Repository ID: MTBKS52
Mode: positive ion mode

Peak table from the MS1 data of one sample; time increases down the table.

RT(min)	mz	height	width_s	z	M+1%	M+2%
16.76	704.711	1.4e1	9	-	-	-
16.77	561.521	2.1e1	3	-	-	-
16.77	644.605	2.0e1	4	-	-	-
16.77	112.016	1.3e1	7	-	-	-
16.77	105.962	1.1e1	9	-	-	-
16.77	782.748	5.5e0	5	-	-	-
16.78	623.626	2.3e1	6	-	-	-
16.78	602.568	2.2e1	3	-	-	-
16.78	526.523	1.9e1	3	-	-	-
16.78	215.131	1.8e1	3	-	-	-
16.78	671.610	1.6e1	4	-	-	-
16.78	601.553	1.4e1	6	-	-	-
16.79	596.605	3.8e1	18	-	-	-
16.79	656.605	1.8e1	3	-	-	-
16.79	696.651	1.7e1	5	-	-	-
16.79	610.621	3.6e1	5	-	-	-
16.79	678.697	2.7e1	5	-	-	-
16.79	574.516	1.7e1	4	-	-	-
16.79	355.295	1.5e1	8	-	-	-
16.79	547.500	1.4e1	5	-	-	-
16.79	550.205	8.1e0	4	-	-	-
16.79	539.433	5.1e0	5	-	-	-
16.80	605.587	3.0e1	8	-	-	-
16.80	636.645	2.7e1	4	-	-	-
16.80	443.331	2.2e1	7	-	-	-
16.80	481.449	5.1e0	4	-	-	-
16.81	578.571	3.2e1	7	-	-	-
16.81	552.551	3.0e1	7	1	57	-
16.81	540.569	2.1e1	8	-	-	-
16.81	654.612	1.8e1	3	-	-	-
16.81	583.607	1.6e1	6	-	-	-
16.82	556.566	1.4e1	5	-	-	-
16.82	559.500	1.3e1	4	-	-	-
16.83	648.656	2.9e1	7	-	-	-
16.83	576.553	2.6e1	4	-	-	-
16.83	625.567	1.5e1	3	-	-	-
16.83	523.513	1.4e1	4	-	-	-
16.83	438.393	8.1e0	3	-	-	-
16.84	604.581	3.6e1	4	-	-	-
16.84	146.985	3.2e1	14	-	-	-
16.84	619.600	2.1e1	4	-	-	-
16.84	706.695	2.0e1	3	-	-	-
16.84	443.340	1.7e1	6	-	-	-
16.84	709.670	1.5e1	5	-	-	-
16.85	622.632	3.6e1	8	-	-	-
16.85	607.602	3.1e1	3	-	-	-
16.85	259.151	9.8e0	6	-	-	-
16.85	585.508	8.6e0	6	-	-	-
16.86	646.631	3.1e1	7	-	-	-
16.86	624.630	2.9e1	3	-	-	-
16.86	621.610	2.7e1	9	-	-	-
16.86	723.687	9.1e0	4	-	-	-
16.87	616.588	2.5e1	7	-	-	-
16.87	626.635	2.4e1	4	-	-	-
16.87	510.516	1.9e1	3	-	-	-
16.87	679.599	1.3e1	5	-	-	-
16.87	601.562	1.2e1	5	-	-	-
16.88	566.566	3.8e1	12	-	-	-
16.88	638.645	2.8e1	5	-	-	-
16.88	536.159	1.9e1	4	-	-	-
16.88	698.671	1.4e1	3	-	-	-
16.88	301.148	1.2e1	4	-	-	-
16.88	304.975	5.1e0	3	-	-	-
16.89	415.294	8.1e0	5	-	-	-
16.90	592.591	3.2e1	6	-	-	-
16.90	656.632	1.8e1	3	-	-	-
16.90	507.462	1.4e1	4	-	-	-
16.90	632.618	3.4e1	6	-	-	-
16.90	662.649	2.8e1	5	-	-	-
16.90	111.020	2.2e1	7	-	-	-
16.90	692.692	2.1e1	4	-	-	-
16.90	669.617	1.7e1	4	-	-	-
16.90	511.493	1.0e1	4	-	-	-
16.90	513.530	7.6e0	5	-	-	-
16.91	607.593	2.5e1	4	-	-	-
16.91	734.735	2.1e1	4	-	-	-
16.91	560.530	1.7e1	5	-	-	-
16.91	103.958	1.7e1	11	-	-	-
16.91	506.480	1.1e1	7	-	-	-
16.91	279.168	8.1e0	4	-	-	-
16.92	580.590	3.7e1	3	-	-	-
16.92	609.617	2.7e1	8	-	-	-
16.92	136.025	1.0e1	9	-	-	-
16.93	620.615	3.6e1	4	-	-	-
16.93	686.661	2.3e1	5	-	-	-
16.93	443.345	2.1e1	4	-	-	-
16.93	170.099	2.0e1	6	-	-	-
16.93	551.523	2.0e1	6	-	-	-
16.93	526.437	1.4e1	4	-	-	-
16.93	158.969	1.2e1	3	-	-	-
16.94	594.609	3.7e1	6	-	-	-
16.94	182.195	3.4e1	14	-	-	-
16.94	674.671	2.6e1	4	-	-	-
16.94	217.108	1.9e1	5	-	-	-
16.94	589.556	1.9e1	3	-	-	-
16.94	673.642	1.7e1	8	-	-	-
16.95	611.635	1.6e1	4	-	-	-
16.95	496.495	1.3e1	9	-	-	-
16.95	718.740	1.0e1	5	-	-	-
16.95	626.544	1.3e1	6	-	-	-
16.95	724.679	1.0e1	4	-	-	-
16.96	552.563	2.8e1	7	-	-	-
16.96	587.528	2.4e1	4	-	-	-
16.96	536.521	2.0e1	5	-	-	-
16.96	558.493	1.4e1	4	-	-	-
16.96	541.559	1.0e1	5	-	-	-
16.97	561.520	1.7e1	5	-	-	-
16.98	678.695	3.1e1	7	-	-	-
16.98	303.307	2.6e1	4	-	-	-
16.98	278.222	1.0e1	3	-	-	-
16.99	249.178	2.6e1	3	-	-	-
17.00	193.160	3.9e1	3	-	-	-
17.00	226.180	3.7e1	2	-	-	-
17.00	211.173	2.7e1	4	-	-	-
17.00	392.307	2.0e1	5	-	-	-
17.00	533.499	8.1e0	6	-	-	-
17.01	698.676	2.0e1	6	-	-	-
17.01	718.710	1.0e1	3	-	-	-
17.01	702.697	1.9e1	4	-	-	-
17.01	149.025	1.8e1	7	-	-	-
17.02	643.600	2.4e1	7	-	-	-
17.02	758.748	8.1e0	6	-	-	-
17.03	544.475	1.3e1	7	-	-	-
17.03	730.723	1.2e1	5	-	-	-
17.03	505.458	8.1e0	6	-	-	-
17.04	664.664	3.4e1	3	-	-	-
17.04	103.959	2.2e1	5	-	-	-
17.04	425.219	7.1e0	5	-	-	-
17.05	660.640	2.8e1	4	-	-	-
17.05	562.535	2.4e1	4	-	-	-
17.05	112.091	1.9e1	5	-	-	-
17.05	712.666	1.3e1	4	-	-	-
17.06	146.988	3.4e1	5	-	-	-
17.06	581.588	2.9e1	4	-	-	-
17.06	147.939	1.2e1	4	-	-	-
17.06	607.606	3.7e1	8	-	-	-
17.06	624.641	3.7e1	7	-	-	-
17.06	510.512	2.9e1	7	-	-	-
17.06	615.554	2.6e1	5	-	-	-
17.06	522.507	2.4e1	6	-	-	-
17.06	512.522	2.1e1	5	-	-	-
17.06	553.549	1.7e1	6	-	-	-
17.06	597.614	1.6e1	3	-	-	-
17.07	590.576	3.4e1	5	-	-	-
17.07	635.632	3.2e1	3	-	-	-
17.07	593.584	3.2e1	4	-	-	-
17.07	652.683	3.0e1	3	-	-	-
17.07	565.547	2.8e1	5	-	-	-
17.07	645.593	2.7e1	6	-	-	-
17.07	623.625	2.7e1	8	-	-	-
17.07	633.611	2.4e1	13	-	-	-
17.07	708.716	2.3e1	4	-	-	-
17.07	671.625	2.1e1	6	-	-	-
17.07	368.398	1.8e1	4	-	-	-
17.07	129.988	1.4e1	5	-	-	-
17.07	547.502	1.4e1	7	-	-	-
17.07	359.240	1.2e1	4	-	-	-
17.07	755.706	8.1e0	5	-	-	-
17.08	536.523	3.4e1	3	-	-	-
17.08	605.579	3.2e1	4	-	-	-
17.08	551.529	2.9e1	4	-	-	-
17.08	659.631	2.5e1	4	-	-	-
17.08	589.540	2.2e1	4	-	-	-
17.08	569.598	1.2e1	11	-	-	-
17.08	841.696	6.1e0	4	-	-	-
17.09	602.568	3.6e1	4	-	-	-
17.09	576.552	3.5e1	10	-	-	-
17.09	630.600	3.4e1	10	-	-	-
17.09	537.525	2.9e1	6	-	-	-
17.09	670.620	2.5e1	11	-	-	-
17.09	700.693	2.2e1	5	-	-	-
17.09	586.534	2.0e1	5	-	-	-
17.10	419.317	3.0e1	3	-	-	-
17.10	217.109	2.8e1	3	-	-	-
17.10	571.480	1.5e1	4	-	-	-
17.10	667.727	1.1e1	7	-	-	-
17.11	391.297	2.6e1	9	-	-	-
17.11	574.545	2.6e1	6	-	-	-
17.11	508.495	2.2e1	8	-	-	-
17.11	753.523	1.7e1	4	-	-	-
17.11	529.432	1.6e1	5	-	-	-
17.11	731.518	1.3e1	4	-	-	-
17.12	660.627	3.5e1	4	-	-	-
17.12	540.560	3.4e1	8	-	-	-
17.12	561.514	2.9e1	5	-	-	-
17.12	103.958	2.7e1	11	-	-	-
17.12	517.470	9.1e0	2	-	-	-
17.13	690.686	3.0e1	5	-	-	-
17.13	549.524	2.8e1	6	-	-	-
17.13	265.970	2.6e1	11	-	-	-
17.13	574.526	2.4e1	6	-	-	-
17.13	671.614	1.8e1	5	-	-	-
17.14	676.669	3.6e1	9	-	-	-
17.14	619.605	3.1e1	5	-	-	-
17.14	560.529	3.1e1	4	-	-	-
17.14	259.153	1.4e1	3	-	-	-
17.14	519.459	1.2e1	3	-	-	-
17.15	568.590	3.8e1	10	-	-	-
17.15	538.532	3.7e1	6	-	-	-
17.15	635.630	3.6e1	4	-	-	-
17.15	588.552	3.3e1	9	-	-	-
17.15	702.714	2.5e1	4	-	-	-
17.15	147.937	1.9e1	4	-	-	-
17.15	102.094	1.8e1	3	-	-	-
17.15	641.586	1.3e1	4	-	-	-
17.15	759.700	9.1e0	5	-	-	-
17.15	251.195	7.1e0	5	-	-	-
17.16	111.021	1.6e1	10	-	-	-
17.16	331.217	9.1e0	5	-	-	-
17.17	674.655	3.2e1	7	-	-	-
17.17	644.617	2.9e1	5	-	-	-
17.17	637.643	3.5e1	2	-	-	-
17.17	182.194	3.4e1	6	-	-	-
17.17	631.595	3.3e1	5	-	-	-
17.17	612.625	3.1e1	4	-	-	-
17.17	419.322	3.0e1	4	-	-	-
17.17	672.634	2.8e1	6	-	-	-
17.17	541.553	1.9e1	9	-	-	-
17.17	542.577	1.8e1	5	-	-	-
17.17	685.640	1.8e1	6	-	-	-
17.17	498.519	1.4e1	4	-	-	-
17.18	577.553	3.2e1	7	-	-	-
17.18	441.307	2.9e1	9	-	-	-
17.18	512.526	2.3e1	5	-	-	-
17.18	681.666	1.8e1	3	-	-	-
17.18	598.631	1.7e1	5	-	-	-
17.18	584.533	1.7e1	3	-	-	-
17.19	553.549	3.2e1	4	-	-	-
17.19	657.611	3.0e1	4	-	-	-
17.19	656.596	2.9e1	4	-	-	-
17.19	643.604	2.4e1	4	-	-	-
17.19	667.591	1.6e1	4	-	-	-
17.19	597.496	1.1e1	3	-	-	-
17.20	574.532	3.4e1	4	-	-	-
17.20	702.667	2.8e1	3	-	-	-
17.20	540.558	2.7e1	4	-	-	-
17.20	420.327	1.6e1	7	-	-	-
17.21	605.579	3.7e1	3	-	-	-
17.21	589.551	2.5e1	7	-	-	-
17.21	534.508	2.4e1	6	-	-	-
17.21	585.637	1.0e1	5	-	-	-
17.22	443.342	3.8e1	5	-	-	-
17.22	602.561	3.5e1	8	-	-	-
17.22	621.618	3.5e1	9	-	-	-
17.22	677.683	2.2e1	6	-	-	-
17.22	721.667	1.5e1	6	-	-	-
17.22	820.748	1.4e1	5	-	-	-
17.23	226.959	2.9e1	8	-	-	-
17.23	718.739	2.6e1	6	-	-	-
17.23	158.972	2.1e1	4	-	-	-
17.23	518.484	1.6e1	5	-	-	-
17.23	524.518	2.9e1	4	-	-	-
17.23	603.557	2.9e1	5	-	-	-
17.23	720.723	2.8e1	4	-	-	-
17.23	704.709	2.4e1	5	-	-	-
17.23	587.532	2.1e1	9	-	-	-
17.23	484.488	1.4e1	6	-	-	-
17.23	480.464	1.1e1	3	-	-	-
17.24	562.537	3.7e1	5	-	-	-
17.24	548.527	3.4e1	4	-	-	-
17.24	273.178	2.9e1	4	-	-	-
17.24	136.021	1.2e1	4	-	-	-
17.25	217.106	2.5e1	4	-	-	-
17.25	601.554	2.3e1	5	-	-	-
17.25	505.454	1.1e1	4	-	-	-
17.25	761.707	9.9e0	3	-	-	-
17.26	616.577	3.6e1	6	-	-	-
17.26	665.683	1.8e1	3	-	-	-
17.27	619.608	3.3e1	4	-	-	-
17.27	701.684	1.9e1	3	-	-	-
17.27	740.725	1.3e1	3	-	-	-
17.28	273.173	3.8e1	4	-	-	-
17.28	617.568	3.3e1	5	-	-	-
17.28	615.572	2.6e1	7	-	-	-
17.28	525.522	1.7e1	8	-	-	-
17.28	355.291	3.3e1	8	-	-	-
17.28	628.576	2.9e1	4	-	-	-
17.28	501.425	7.1e0	6	-	-	-
17.29	595.597	3.6e1	9	-	-	-
17.29	552.556	3.5e1	6	-	-	-
17.29	523.512	1.7e1	4	-	-	-
17.29	555.578	1.5e1	3	-	-	-
17.30	617.596	3.4e1	5	-	-	-
17.30	581.578	3.2e1	8	-	-	-
17.30	565.551	3.0e1	12	-	-	-
17.30	522.503	2.5e1	5	-	-	-
17.30	732.723	2.5e1	7	-	-	-
17.30	124.087	9.4e0	7	-	-	-
17.31	630.590	3.7e1	4	-	-	-
17.31	566.575	3.7e1	4	-	-	-
17.31	588.548	3.2e1	13	-	-	-
17.31	563.527	2.9e1	15	-	-	-
17.31	686.652	2.6e1	4	-	-	-
17.31	670.631	2.6e1	7	-	-	-
17.31	651.657	2.3e1	7	-	-	-
17.31	627.565	2.1e1	5	-	-	-
17.31	519.474	2.0e1	6	-	-	-
17.32	534.503	2.5e1	4	-	-	-
17.32	539.537	2.4e1	4	-	-	-
17.32	508.486	2.0e1	7	-	-	-
17.32	517.452	1.6e1	5	-	-	-
17.32	480.450	1.2e1	3	-	-	-
17.33	623.640	3.7e1	6	-	-	-
17.33	556.580	2.2e1	4	-	-	-
17.33	408.364	1.7e1	6	-	-	-
17.33	171.150	9.3e0	5	-	-	-
17.33	465.419	9.1e0	6	-	-	-
17.34	601.546	3.2e1	2	-	-	-
17.34	443.347	2.9e1	4	-	-	-
17.34	661.651	2.4e1	5	-	-	-
17.34	487.374	2.3e1	3	-	-	-
17.34	531.487	1.5e1	5	-	-	-
17.34	519.463	1.5e1	3	-	-	-
17.34	719.708	9.4e0	5	-	-	-
17.34	548.519	2.9e1	7	-	-	-
17.34	597.495	1.2e1	6	-	-	-
17.34	795.722	9.1e0	5	-	-	-
17.35	614.561	3.7e1	3	-	-	-
17.35	659.637	3.1e1	5	-	-	-
17.35	506.472	2.3e1	5	-	-	-
17.35	611.625	2.1e1	4	-	-	-
17.35	103.961	1.7e1	4	-	-	-
17.35	681.675	1.6e1	6	-	-	-
17.35	105.959	1.1e1	10	-	-	-
17.35	529.423	8.1e0	4	-	-	-
17.36	605.584	3.9e1	16	-	-	-
17.36	674.659	3.3e1	5	-	-	-
17.36	567.567	3.2e1	9	-	-	-
17.36	565.558	2.4e1	5	-	-	-
17.36	495.467	1.6e1	4	-	-	-
17.36	597.526	1.5e1	5	-	-	-
17.36	274.175	6.3e0	3	-	-	-
17.37	603.564	3.6e1	4	-	-	-
17.37	273.179	3.5e1	7	-	-	-
17.37	649.635	3.3e1	6	-	-	-
17.37	562.537	3.1e1	5	-	-	-
17.37	706.721	2.5e1	5	-	-	-
17.37	820.775	1.1e1	4	-	-	-
17.38	158.970	2.3e1	3	-	-	-
17.38	226.954	2.0e1	6	-	-	-
17.38	511.493	1.3e1	4	-	-	-
17.38	378.357	1.0e1	8	-	-	-
17.39	602.569	3.7e1	6	-	-	-
17.39	524.521	3.1e1	10	-	-	-
17.39	265.974	2.6e1	7	-	-	-
17.39	112.089	1.7e1	4	-	-	-
17.39	786.681	9.1e0	4	-	-	-
17.39	686.655	3.0e1	5	-	-	-
17.39	637.647	3.0e1	3	-	-	-
17.39	215.134	1.9e1	7	-	-	-
17.39	699.669	1.6e1	6	-	-	-
17.39	531.476	1.6e1	6	-	-	-
17.39	740.702	1.3e1	8	-	-	-
17.39	477.433	7.8e0	4	-	-	-
17.40	591.564	3.6e1	4	-	-	-
17.40	658.632	3.3e1	3	-	-	-
17.40	661.640	2.6e1	4	-	-	-
17.40	657.606	2.4e1	3	-	-	-
17.40	149.938	1.2e1	4	-	-	-
17.40	519.469	1.1e1	3	-	-	-
17.41	676.660	3.7e1	6	-	-	-
17.41	581.588	3.0e1	7	-	-	-
17.41	642.595	2.8e1	5	-	-	-
17.41	625.633	1.8e1	3	-	-	-
17.41	197.979	1.1e1	4	-	-	-
17.42	534.518	2.7e1	4	-	-	-
17.42	443.350	1.8e1	4	-	-	-
17.42	103.956	1.7e1	2	-	-	-
17.42	713.672	1.6e1	7	-	-	-
17.42	525.534	1.4e1	7	-	-	-
17.43	607.598	3.7e1	7	-	-	-
17.43	265.969	3.2e1	4	-	-	-
17.43	550.532	3.1e1	10	-	-	-
17.43	570.479	2.1e1	3	-	-	-
17.43	734.705	1.9e1	8	-	-	-
17.43	753.727	9.1e0	4	-	-	-
17.44	568.583	3.8e1	6	-	-	-
17.44	551.545	2.5e1	3	-	-	-
17.44	722.705	2.0e1	4	-	-	-
17.44	625.541	1.6e1	5	-	-	-
17.44	391.295	1.6e1	6	-	-	-
17.44	760.732	1.6e1	5	-	-	-
17.45	574.548	3.3e1	3	-	-	-
17.45	589.547	3.2e1	7	-	-	-
17.45	534.506	2.9e1	14	-	-	-
17.45	546.504	2.1e1	7	-	-	-
17.45	638.648	3.6e1	4	-	-	-
17.45	623.634	3.6e1	6	-	-	-
17.45	635.630	2.6e1	3	-	-	-
17.45	413.277	2.0e1	5	-	-	-
17.45	683.585	1.1e1	5	-	-	-
17.45	492.473	9.1e0	4	-	-	-
17.46	217.112	3.2e1	5	-	-	-
17.46	744.722	1.8e1	5	-	-	-
17.46	558.504	1.6e1	3	-	-	-
17.46	514.542	1.4e1	3	-	-	-
17.47	548.527	3.2e1	8	-	-	-
17.47	523.507	2.4e1	4	-	-	-
17.47	587.544	2.2e1	6	-	-	-
17.47	331.213	1.8e1	8	-	-	-
